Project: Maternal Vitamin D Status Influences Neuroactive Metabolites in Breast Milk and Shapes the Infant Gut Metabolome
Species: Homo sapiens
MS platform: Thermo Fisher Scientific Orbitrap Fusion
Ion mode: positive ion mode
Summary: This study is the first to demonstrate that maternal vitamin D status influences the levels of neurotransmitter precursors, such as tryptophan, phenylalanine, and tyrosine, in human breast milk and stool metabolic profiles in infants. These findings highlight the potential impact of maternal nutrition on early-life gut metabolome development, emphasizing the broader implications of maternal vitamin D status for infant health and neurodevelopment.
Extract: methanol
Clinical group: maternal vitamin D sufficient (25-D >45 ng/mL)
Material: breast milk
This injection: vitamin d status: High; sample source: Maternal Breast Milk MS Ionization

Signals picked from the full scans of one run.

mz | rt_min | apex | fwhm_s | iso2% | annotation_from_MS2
124.087 | 29.87 | 2.7e5 | 4 | - |
144.982 | 29.87 | 2.6e5 | 9 | - |
111.020 | 29.87 | 2.5e5 | 6 | - |
146.980 | 29.87 | 1.3e5 | 3 | - |
111.020 | 29.89 | 2.1e5 | 2 | - |
139.988 | 29.93 | 1.3e5 | 3 | - |
136.022 | 29.94 | 3.0e5 | 4 | - |
144.982 | 29.96 | 2.3e5 | 3 | - |
111.020 | 30.00 | 1.9e5 | 2 | - |
111.020 | 30.01 | 1.8e5 | 4 | - |
139.988 | 30.06 | 1.3e5 | 5 | - |
564.470 | 30.06 | 1.2e5 | 4 | - |
139.988 | 30.13 | 1.4e5 | 3 | - |
111.020 | 30.16 | 2.3e5 | 3 | - |
136.022 | 30.18 | 3.7e5 | 3 | - |
139.988 | 30.18 | 1.3e5 | 4 | - |
124.087 | 30.19 | 2.3e5 | 3 | - |
601.485 | 30.24 | 1.1e6 | 3 | 9 |
136.022 | 30.24 | 4.2e5 | 3 | - |
124.087 | 30.24 | 2.4e5 | 5 | - |
139.988 | 30.24 | 1.8e5 | 3 | - |
111.020 | 30.26 | 2.2e5 | 3 | - |
139.988 | 30.35 | 1.6e5 | 8 | - |
124.087 | 30.38 | 2.6e5 | 6 | - |
136.022 | 30.41 | 3.7e5 | 4 | - |
144.982 | 30.46 | 2.7e5 | 9 | - |
111.020 | 30.47 | 3.1e5 | 3 | - |
124.087 | 30.48 | 2.6e5 | 8 | - |
139.988 | 30.48 | 1.6e5 | 3 | - |
111.020 | 30.57 | 2.5e5 | 5 | - |
139.988 | 30.65 | 1.4e5 | 4 | - |
111.020 | 30.69 | 2.7e5 | 3 | - |
124.087 | 30.69 | 2.7e5 | 5 | - |
136.022 | 30.72 | 3.8e5 | 3 | - | C7H6NS+
139.988 | 30.72 | 1.7e5 | 6 | - |
111.020 | 30.73 | 3.0e5 | 2 | - |
144.982 | 30.73 | 2.4e5 | 5 | - |
124.087 | 30.74 | 2.5e5 | 5 | - |
611.184 | 30.74 | 1.3e5 | 9 | - |
111.020 | 30.84 | 3.0e5 | 5 | - |
144.982 | 30.84 | 2.5e5 | 6 | - |
136.022 | 30.85 | 4.5e5 | 3 | - |
610.183 | 30.85 | 2.5e5 | 13 | - |
139.988 | 30.85 | 1.9e5 | 6 | - |
124.087 | 30.88 | 2.5e5 | 4 | - |
144.982 | 30.88 | 2.5e5 | 5 | - |
111.020 | 30.92 | 3.4e5 | 4 | - |
124.087 | 30.94 | 2.5e5 | 4 | - | C6H10N3+
111.020 | 30.94 | 2.4e5 | 3 | - |
111.020 | 30.98 | 2.2e5 | 5 | - |
139.988 | 31.00 | 1.9e5 | 2 | - |
602.488 | 31.01 | 4.0e5 | 6 | - |
139.988 | 31.05 | 2.0e5 | 4 | - |
136.022 | 31.07 | 4.1e5 | 7 | - |
111.020 | 31.07 | 2.6e5 | 4 | - |
124.087 | 31.07 | 2.5e5 | 10 | - |
139.988 | 31.12 | 1.4e5 | 2 | - |
111.020 | 31.14 | 3.2e5 | 3 | - |
136.022 | 31.18 | 4.0e5 | 1 | - |
111.020 | 31.18 | 3.3e5 | 4 | - |
136.022 | 31.22 | 3.8e5 | 5 | - |
144.982 | 31.23 | 1.9e5 | 3 | - |
111.020 | 31.24 | 2.9e5 | 2 | - |
139.988 | 31.25 | 1.7e5 | 6 | - |
139.988 | 31.27 | 1.2e5 | 3 | - |
136.022 | 31.32 | 3.8e5 | 5 | - |
139.988 | 31.32 | 1.3e5 | 2 | - |
111.020 | 31.34 | 1.7e5 | 1 | - |
111.020 | 31.36 | 2.9e5 | 5 | - |
139.988 | 31.37 | 1.8e5 | 4 | - |
139.988 | 31.42 | 1.4e5 | 6 | - |
139.988 | 31.47 | 1.5e5 | 1 | - |
136.022 | 31.50 | 3.6e5 | 10 | - |
124.087 | 31.50 | 2.2e5 | 5 | - |
111.020 | 31.51 | 2.5e5 | 8 | - |
139.988 | 31.55 | 1.9e5 | 4 | - |
136.022 | 31.55 | 3.4e5 | 3 | - |
136.022 | 31.60 | 3.4e5 | 3 | - |
111.020 | 31.64 | 3.0e5 | 3 | - |
111.020 | 31.69 | 2.8e5 | 2 | - |
111.020 | 31.73 | 2.5e5 | 5 | - |
136.022 | 31.74 | 3.3e5 | 9 | - |
111.020 | 31.74 | 2.1e5 | 2 | - |
124.087 | 31.74 | 2.1e5 | 7 | - |
139.988 | 31.74 | 1.9e5 | 4 | - |
602.488 | 31.75 | 3.4e5 | 2 | - |
601.485 | 31.83 | 1.0e6 | 4 | 8 |
433.298 | 31.83 | 3.6e5 | 5 | 10 |
139.988 | 31.83 | 2.1e5 | 6 | - |
611.184 | 31.83 | 1.3e5 | 4 | - |
124.087 | 31.84 | 2.4e5 | 4 | - |
144.982 | 31.84 | 2.3e5 | 7 | - |
146.980 | 31.84 | 1.2e5 | 3 | - |
136.022 | 31.88 | 2.9e5 | 5 | - |
139.988 | 31.90 | 1.7e5 | 1 | - |
144.982 | 31.94 | 2.2e5 | 13 | - |
139.988 | 31.94 | 2.1e5 | 4 | - |
611.184 | 31.94 | 1.3e5 | 6 | - |
111.020 | 31.98 | 1.9e5 | 3 | - |
111.020 | 32.07 | 2.8e5 | 5 | - |
136.022 | 32.11 | 2.9e5 | 7 | - | C7H6NS+
111.020 | 32.12 | 2.0e5 | 2 | - |
111.020 | 32.16 | 1.9e5 | 2 | - |
139.988 | 32.19 | 1.6e5 | 6 | - |
124.087 | 32.21 | 2.2e5 | 14 | - |
144.982 | 32.21 | 2.1e5 | 12 | - |
111.020 | 32.26 | 2.1e5 | 4 | - |
111.020 | 32.29 | 2.1e5 | 2 | - |
136.022 | 32.30 | 3.4e5 | 5 | - | C7H6NS+
139.988 | 32.30 | 2.2e5 | 3 | - |
139.988 | 32.34 | 1.7e5 | 5 | - |
124.087 | 32.35 | 2.0e5 | 3 | - |
111.020 | 32.37 | 2.1e5 | 3 | - |
124.087 | 32.38 | 2.4e5 | 4 | - |
136.022 | 32.39 | 3.4e5 | 6 | - |
144.982 | 32.39 | 2.3e5 | 13 | - |
139.988 | 32.44 | 2.1e5 | 7 | - |
139.988 | 32.51 | 1.4e5 | 3 | - |
111.020 | 32.53 | 2.1e5 | 2 | - |
124.087 | 32.53 | 2.0e5 | 9 | - |
139.988 | 32.56 | 1.5e5 | 3 | - |
111.020 | 32.57 | 2.3e5 | 1 | - |
136.022 | 32.63 | 2.1e5 | 4 | - |
139.988 | 32.64 | 2.3e5 | 4 | - |
111.020 | 32.65 | 2.8e5 | 6 | - |
124.087 | 32.65 | 2.2e5 | 7 | - |
338.342 | 32.66 | 1.3e5 | 5 | - |
371.315 | 32.74 | 2.1e6 | 5 | 3 | Di(2-ethylhexyl) adipate, C22H42O4 [M+H]+
601.485 | 32.74 | 9.6e5 | 5 | 9 |
393.297 | 32.74 | 7.4e5 | 5 | 4 |
136.022 | 32.74 | 4.1e5 | 6 | - | C7H6NS+
111.020 | 32.74 | 3.7e5 | 2 | - |
124.087 | 32.74 | 2.8e5 | 7 | - |
144.982 | 32.74 | 2.8e5 | 11 | - |
610.183 | 32.74 | 2.2e5 | 3 | 30 |
139.988 | 32.74 | 1.8e5 | 3 | - |
529.461 | 32.74 | 1.6e5 | 4 | - |
433.298 | 32.74 | 1.4e5 | 5 | - |
146.980 | 32.74 | 1.3e5 | 6 | - |
112.018 | 32.74 | 1.3e5 | 8 | - |
144.982 | 32.80 | 2.5e5 | 11 | - |
139.988 | 32.81 | 1.8e5 | 5 | - |
111.020 | 32.84 | 4.0e5 | 4 | - |
136.022 | 32.84 | 3.8e5 | 8 | - |
124.087 | 32.84 | 2.7e5 | 12 | - |
144.982 | 32.84 | 1.6e5 | 3 | - |
139.988 | 32.90 | 1.6e5 | 4 | - |
111.020 | 32.96 | 1.8e5 | 4 | - |
136.022 | 32.98 | 2.5e5 | 4 | - |
139.988 | 32.98 | 1.8e5 | 2 | - |
111.020 | 32.99 | 1.7e5 | 2 | - |
338.342 | 33.05 | 1.3e6 | 4 | - |
601.486 | 33.05 | 1.0e6 | 4 | 10 |
139.988 | 33.05 | 2.2e5 | 2 | - |
529.461 | 33.05 | 1.7e5 | 4 | 8 |
610.184 | 33.05 | 1.5e5 | 4 | 43 |
139.988 | 33.09 | 1.6e5 | 3 | - |
339.345 | 33.10 | 2.9e5 | 4 | - |
111.020 | 33.10 | 3.0e5 | 2 | - |
136.022 | 33.10 | 2.1e5 | 7 | - |
124.087 | 33.10 | 1.8e5 | 4 | - |
139.988 | 33.15 | 1.8e5 | 2 | - |
338.342 | 33.18 | 1.2e6 | 4 | 3 | C22H43NO [M+H]+
111.020 | 33.18 | 2.3e5 | 3 | - |
124.087 | 33.18 | 1.5e5 | 7 | - |
139.988 | 33.20 | 1.9e5 | 2 | - |
111.020 | 33.23 | 1.5e5 | 2 | - |
111.020 | 33.25 | 1.3e5 | 2 | - |
136.022 | 33.26 | 1.6e5 | 2 | - |
111.020 | 33.32 | 2.3e5 | 3 | - |
136.022 | 33.33 | 1.7e5 | 6 | - |
144.982 | 33.33 | 1.4e5 | 5 | - |
111.020 | 33.36 | 1.9e5 | 2 | - |
111.020 | 33.38 | 2.2e5 | 2 | - |
601.486 | 33.42 | 9.1e5 | 3 | 10 |
339.345 | 33.42 | 1.8e5 | 3 | - |
139.988 | 33.42 | 1.6e5 | 3 | 40 |
529.461 | 33.42 | 1.5e5 | 3 | 9 |
111.020 | 33.43 | 1.4e5 | 4 | - |
111.020 | 33.52 | 1.8e5 | 4 | - |
111.020 | 33.59 | 1.9e5 | 4 | - |
136.022 | 33.60 | 1.3e5 | 4 | - |
111.020 | 33.66 | 1.2e5 | 3 | - |
139.988 | 33.67 | 1.3e5 | 5 | - |
111.020 | 33.92 | 2.0e5 | 3 | - |
601.486 | 33.97 | 5.8e5 | 4 | 9 |
393.298 | 33.97 | 2.9e5 | 4 | 4 |
139.988 | 33.97 | 1.5e5 | 2 | - |
111.020 | 33.99 | 1.4e5 | 3 | - |
139.988 | 34.04 | 1.8e5 | 2 | - |
601.486 | 34.09 | 5.9e5 | 13 | - |
111.020 | 34.09 | 1.9e5 | 3 | - |
338.342 | 34.09 | 1.4e5 | 6 | - |
139.988 | 34.20 | 1.8e5 | 11 | - |
111.020 | 34.21 | 1.7e5 | 3 | - |
111.020 | 34.24 | 3.2e5 | 3 | - |
136.022 | 34.24 | 1.2e5 | 8 | - |
602.488 | 34.27 | 2.9e5 | 5 | - |
139.988 | 34.27 | 2.5e5 | 3 | - |
111.020 | 34.31 | 2.7e5 | 2 | - |
111.020 | 34.34 | 3.1e5 | 3 | - |
139.988 | 34.35 | 2.1e5 | 4 | - |
111.020 | 34.39 | 2.0e5 | 2 | - |
111.020 | 34.49 | 2.2e5 | 2 | - |
139.988 | 34.53 | 2.7e5 | 2 | - |
111.020 | 34.60 | 2.7e5 | 7 | - |
601.486 | 34.62 | 6.1e5 | 3 | 10 |
393.298 | 34.62 | 3.3e5 | 4 | 3 |
139.988 | 34.62 | 2.5e5 | 5 | - |
338.342 | 34.62 | 1.4e5 | 3 | - |
139.988 | 34.68 | 3.2e5 | 2 | 37 |
602.488 | 34.68 | 3.1e5 | 2 | - |
111.020 | 34.68 | 3.1e5 | 3 | - |
144.982 | 34.68 | 1.2e5 | 5 | - |
139.988 | 34.71 | 1.9e5 | 3 | - |
111.020 | 34.77 | 4.1e5 | 6 | - |
112.018 | 34.77 | 1.4e5 | 2 | - |
139.988 | 34.78 | 2.5e5 | 3 | - |
141.983 | 34.83 | 1.6e5 | 4 | - |
338.342 | 34.83 | 1.4e5 | 3 | - |
601.485 | 34.88 | 8.0e5 | 4 | 7 |
100.510 | 34.89 | 2.2e5 | 3 | - |
111.020 | 34.91 | 1.5e6 | 3 | 6 |
112.967 | 34.92 | 1.8e5 | 2 | - |
125.986 | 34.92 | 1.4e5 | 2 | - |
112.018 | 34.94 | 7.0e5 | 2 | - |
112.018 | 34.96 | 9.3e5 | 11 | - |
184.985 | 34.96 | 6.6e5 | 11 | 41 |
207.017 | 34.96 | 5.0e5 | 6 | - |
113.017 | 34.96 | 1.3e5 | 12 | - |
102.034 | 34.97 | 3.6e5 | 6 | - |
139.988 | 34.98 | 2.4e6 | 14 | 37 |
165.991 | 34.98 | 5.1e5 | 11 | 38 |
112.967 | 34.98 | 3.7e5 | 9 | - |
125.986 | 34.98 | 3.3e5 | 6 | - |
167.013 | 34.98 | 2.8e5 | 7 | - |
153.993 | 34.98 | 2.7e5 | 9 | - |
139.018 | 34.98 | 2.2e5 | 9 | - |
209.013 | 34.98 | 2.1e5 | 13 | 14 |
184.002 | 34.98 | 1.9e5 | 10 | 39 |
379.238 | 34.98 | 1.5e5 | 13 | - |
181.988 | 34.98 | 1.4e5 | 9 | - |
111.020 | 34.99 | 2.4e6 | 12 | - |
112.018 | 34.99 | 9.0e5 | 3 | - |
156.991 | 34.99 | 4.9e5 | 27 | 39 |
115.964 | 34.99 | 3.8e5 | 6 | - |
111.522 | 34.99 | 1.9e5 | 8 | - |
117.960 | 35.00 | 1.4e5 | 5 | - |
100.510 | 35.01 | 3.5e5 | 9 | - |
117.960 | 35.02 | 1.2e5 | 3 | - |
125.986 | 35.06 | 1.4e5 | 6 | - |
543.983 | 35.12 | 2.3e5 | 20 | - |
165.983 | 35.12 | 1.2e5 | 15 | - |
144.982 | 35.13 | 3.5e5 | 19 | 45 |
223.988 | 35.13 | 2.2e5 | 31 | - |
154.990 | 35.13 | 1.4e5 | 3 | - |
111.020 | 35.15 | 1.3e6 | 6 | - |
129.055 | 35.17 | 1.3e5 | 7 | - |
111.020 | 35.23 | 9.5e5 | 7 | - |
112.018 | 35.27 | 3.2e5 | 16 | - |
129.055 | 35.28 | 1.4e5 | 6 | - |
113.964 | 35.29 | 6.5e5 | 6 | - |
115.964 | 35.31 | 2.2e5 | 9 | - |
111.020 | 35.32 | 7.7e5 | 4 | - |
129.055 | 35.32 | 1.5e5 | 2 | - |
129.055 | 35.35 | 1.7e5 | 5 | - |
115.964 | 35.46 | 2.0e5 | 3 | - |
128.951 | 35.49 | 5.0e5 | 13 | - |
141.959 | 35.49 | 2.3e5 | 13 | - |
115.964 | 35.49 | 1.9e5 | 8 | - |
113.964 | 35.51 | 1.4e6 | 2 | - |
156.991 | 35.51 | 2.2e5 | 7 | - |
128.951 | 35.52 | 5.5e5 | 2 | - |
129.055 | 35.52 | 1.6e5 | 7 | - |
110.020 | 35.55 | 2.9e5 | 20 | - |
113.964 | 35.58 | 1.6e6 | 8 | - |
128.951 | 35.58 | 6.1e5 | 3 | - |
154.990 | 35.66 | 1.4e6 | 77 | - |
149.956 | 35.70 | 1.2e5 | 52 | - |
141.959 | 35.71 | 2.9e5 | 13 | - |
128.951 | 35.72 | 6.4e5 | 3 | - |
110.020 | 35.72 | 2.9e5 | 8 | - |
129.055 | 35.72 | 1.7e5 | 6 | - |
115.964 | 35.74 | 1.7e5 | 3 | - |
141.983 | 35.75 | 1.3e5 | 8 | - |
129.055 | 35.77 | 1.6e5 | 4 | - |
113.964 | 35.78 | 1.7e6 | 3 | - |
128.951 | 35.78 | 7.1e5 | 7 | - |
182.985 | 35.80 | 4.5e5 | 42 | - |
113.964 | 35.84 | 1.6e6 | 2 | - |
128.951 | 35.85 | 7.1e5 | 3 | - |
129.055 | 35.86 | 1.6e5 | 5 | - |
158.961 | 35.87 | 2.7e6 | 60 | - |
113.964 | 35.87 | 1.8e6 | 8 | 9 |
169.977 | 35.87 | 9.7e5 | 83 | - |
184.961 | 35.87 | 1.8e5 | 93 | - |
111.985 | 35.87 | 1.8e5 | 78 | - |
111.020 | 35.88 | 3.4e5 | 35 | - |
141.959 | 35.88 | 3.2e5 | 29 | - |
129.055 | 35.92 | 1.7e5 | 2 | - |
227.983 | 35.94 | 1.2e5 | 88 | - |
113.964 | 35.97 | 1.5e6 | 4 | - |
128.951 | 35.99 | 8.2e5 | 6 | - |
129.055 | 36.01 | 1.7e5 | 4 | - |
199.988 | 36.03 | 2.4e5 | 86 | - |
147.065 | 36.03 | 1.2e5 | 16 | - |
113.964 | 36.04 | 1.6e6 | 4 | - |
137.987 | 36.04 | 3.7e5 | 49 | - |
115.964 | 36.04 | 1.5e5 | 3 | - |
113.964 | 36.07 | 1.5e6 | 3 | - |
115.964 | 36.08 | 1.4e5 | 3 | - |
128.951 | 36.09 | 7.6e5 | 7 | - |
129.055 | 36.12 | 1.8e5 | 4 | - |
186.956 | 36.13 | 2.9e6 | 97 | - |
156.966 | 36.13 | 1.6e5 | 90 | - |
204.967 | 36.13 | 1.4e5 | 98 | - |
176.972 | 36.16 | 2.8e5 | 99 | - |
113.964 | 36.16 | 1.6e6 | 2 | - |
115.964 | 36.16 | 1.4e5 | 13 | - |
128.951 | 36.17 | 7.5e5 | 6 | - |
146.961 | 36.17 | 1.8e5 | 98 | - |
129.055 | 36.19 | 1.7e5 | 2 | - |
113.964 | 36.20 | 1.5e6 | 4 | - |
114.972 | 36.20 | 1.5e5 | 136 | - |
113.964 | 36.24 | 1.5e6 | 3 | - |
156.991 | 36.25 | 1.3e5 | 2 | - |
128.951 | 36.26 | 7.4e5 | 3 | - |
113.964 | 36.27 | 1.5e6 | 10 | - |
137.987 | 36.29 | 3.4e5 | 32 | - |
156.991 | 36.29 | 1.4e5 | 2 | - |
113.964 | 36.30 | 1.4e6 | 3 | - |
128.951 | 36.30 | 7.5e5 | 9 | - |
129.055 | 36.30 | 1.7e5 | 2 | - |
156.991 | 36.33 | 1.3e5 | 6 | - |
129.055 | 36.34 | 1.7e5 | 2 | - |
115.964 | 36.36 | 1.3e5 | 4 | - |
129.055 | 36.37 | 1.7e5 | 7 | - |
158.961 | 36.40 | 2.2e6 | 39 | - |
113.964 | 36.45 | 1.3e6 | 8 | - |
129.055 | 36.51 | 1.8e5 | 5 | - |
115.964 | 36.51 | 1.3e5 | 3 | - |
113.964 | 36.53 | 1.3e6 | 3 | - |
113.964 | 36.61 | 1.2e6 | 9 | - |
113.964 | 36.72 | 1.1e6 | 9 | - |
172.956 | 36.76 | 2.7e5 | 73 | - |
129.055 | 36.80 | 1.8e5 | 11 | - |
129.055 | 36.92 | 1.8e5 | 14 | - |
113.964 | 36.93 | 1.1e6 | 13 | - |
201.976 | 36.98 | 2.1e5 | 12 | - |
199.975 | 37.01 | 1.7e5 | 12 | - |
129.055 | 37.09 | 1.8e5 | 5 | - |
113.964 | 37.17 | 1.0e6 | 6 | - |
129.055 | 37.23 | 1.7e5 | 7 | - |
129.055 | 37.26 | 1.6e5 | 4 | - |
113.964 | 37.32 | 1.0e6 | 3 | - |
113.964 | 37.37 | 1.0e6 | 2 | - |
129.055 | 37.37 | 1.6e5 | 8 | - |
113.964 | 37.40 | 9.5e5 | 4 | - |
113.964 | 37.49 | 9.3e5 | 5 | - |
113.964 | 37.56 | 8.8e5 | 2 | - |
129.055 | 37.57 | 1.7e5 | 10 | - |
113.964 | 37.68 | 8.9e5 | 4 | - |
129.055 | 37.75 | 1.6e5 | 6 | - |
113.964 | 37.78 | 8.7e5 | 10 | - |
129.055 | 37.86 | 1.5e5 | 4 | - |
113.964 | 37.93 | 8.5e5 | 8 | - |
129.055 | 37.95 | 1.7e5 | 4 | - |
113.964 | 38.00 | 8.5e5 | 3 | - |
113.964 | 38.04 | 8.2e5 | 6 | - |
129.055 | 38.06 | 1.5e5 | 7 | - |
113.964 | 38.16 | 8.3e5 | 9 | - |
129.055 | 38.19 | 1.6e5 | 5 | - |
129.055 | 38.25 | 1.6e5 | 13 | - |
113.964 | 38.30 | 7.7e5 | 9 | - |
113.964 | 38.47 | 7.8e5 | 6 | - |
129.055 | 38.48 | 1.5e5 | 4 | - |
113.964 | 38.57 | 7.3e5 | 3 | - |
129.055 | 38.59 | 1.5e5 | 6 | - |
113.964 | 38.61 | 7.7e5 | 6 | - |
129.055 | 38.62 | 1.4e5 | 5 | - |
186.956 | 38.68 | 5.7e5 | 5 | - |
129.055 | 38.75 | 1.4e5 | 5 | - |
186.956 | 38.76 | 5.9e5 | 4 | - |
129.055 | 38.82 | 1.4e5 | 4 | - |
129.055 | 38.89 | 1.4e5 | 4 | - |
113.964 | 38.90 | 7.3e5 | 5 | - |
186.956 | 38.90 | 5.4e5 | 10 | - |
129.055 | 38.96 | 1.4e5 | 4 | - |
113.964 | 38.98 | 7.2e5 | 13 | - |
186.956 | 39.10 | 4.7e5 | 2 | - |
129.055 | 39.11 | 1.4e5 | 7 | - |
129.055 | 39.15 | 1.4e5 | 3 | - |
186.956 | 39.17 | 4.8e5 | 5 | - |
113.964 | 39.24 | 6.8e5 | 7 | - |
129.055 | 39.24 | 1.5e5 | 6 | - |
186.956 | 39.27 | 4.5e5 | 3 | - |
129.055 | 39.28 | 1.4e5 | 5 | - |
186.956 | 39.31 | 4.4e5 | 3 | - |
113.964 | 39.36 | 6.5e5 | 3 | - |
186.956 | 39.45 | 4.1e5 | 6 | - |
